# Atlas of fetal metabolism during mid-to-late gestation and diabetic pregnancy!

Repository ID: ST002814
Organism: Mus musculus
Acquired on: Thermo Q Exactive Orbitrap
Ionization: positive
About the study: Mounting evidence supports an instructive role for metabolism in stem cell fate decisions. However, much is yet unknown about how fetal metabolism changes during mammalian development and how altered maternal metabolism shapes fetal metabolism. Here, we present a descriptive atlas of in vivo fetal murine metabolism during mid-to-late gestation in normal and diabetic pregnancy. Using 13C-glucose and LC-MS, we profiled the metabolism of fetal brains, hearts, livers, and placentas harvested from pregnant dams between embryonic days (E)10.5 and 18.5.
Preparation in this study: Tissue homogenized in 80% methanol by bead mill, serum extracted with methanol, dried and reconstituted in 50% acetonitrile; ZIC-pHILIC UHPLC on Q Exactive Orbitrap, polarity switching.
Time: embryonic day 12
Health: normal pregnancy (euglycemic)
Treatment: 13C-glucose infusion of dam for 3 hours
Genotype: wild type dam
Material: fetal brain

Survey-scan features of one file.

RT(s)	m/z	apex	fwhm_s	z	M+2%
313	406.180	3.1e4	34	-	-
313	201.060	3.1e4	19	-	-
313	200.976	3.0e4	22	-	-
313	215.163	2.4e4	47	-	-
313	784.580	2.2e4	28	-	-
313	186.123	2.2e4	47	-	-
313	101.060	2.2e4	34	-	-
313	205.018	2.1e4	22	-	-
313	217.154	2.0e4	28	-	-
313	81.045	1.8e4	19	-	-
313	421.199	1.8e4	35	-	-
316	194.048	2.4e5	22	1	-
316	239.007	1.2e5	31	-	-
316	164.091	1.2e5	75	-	-
316	279.028	1.1e5	22	-	-
316	232.093	7.9e4	16	-	-
316	301.010	6.1e4	25	-	-
316	412.138	5.6e4	19	-	-
316	119.070	5.1e4	31	-	-
316	245.160	5.0e4	28	-	-
316	212.137	4.7e4	47	-	-
316	342.201	4.4e4	34	-	-
316	199.063	3.8e4	25	-	-
316	450.094	3.6e4	25	-	-
316	512.097	3.3e4	19	-	-
316	409.082	3.2e4	13	-	-
316	142.086	2.8e4	44	-	-
316	221.091	2.7e4	25	-	-
316	461.187	2.5e4	13	-	-
316	461.033	2.4e4	13	-	-
316	538.093	2.4e4	28	-	-
316	82.989	2.4e4	19	-	-
316	281.266	2.2e4	41	-	-
316	786.596	2.2e4	45	-	-
316	180.101	1.8e4	31	-	-
316	320.109	1.8e4	19	-	-
316	284.285	1.8e4	16	-	-
316	174.076	1.5e4	25	-	-
319	348.140	2.5e5	16	1	-
319	116.107	1.4e5	31	-	-
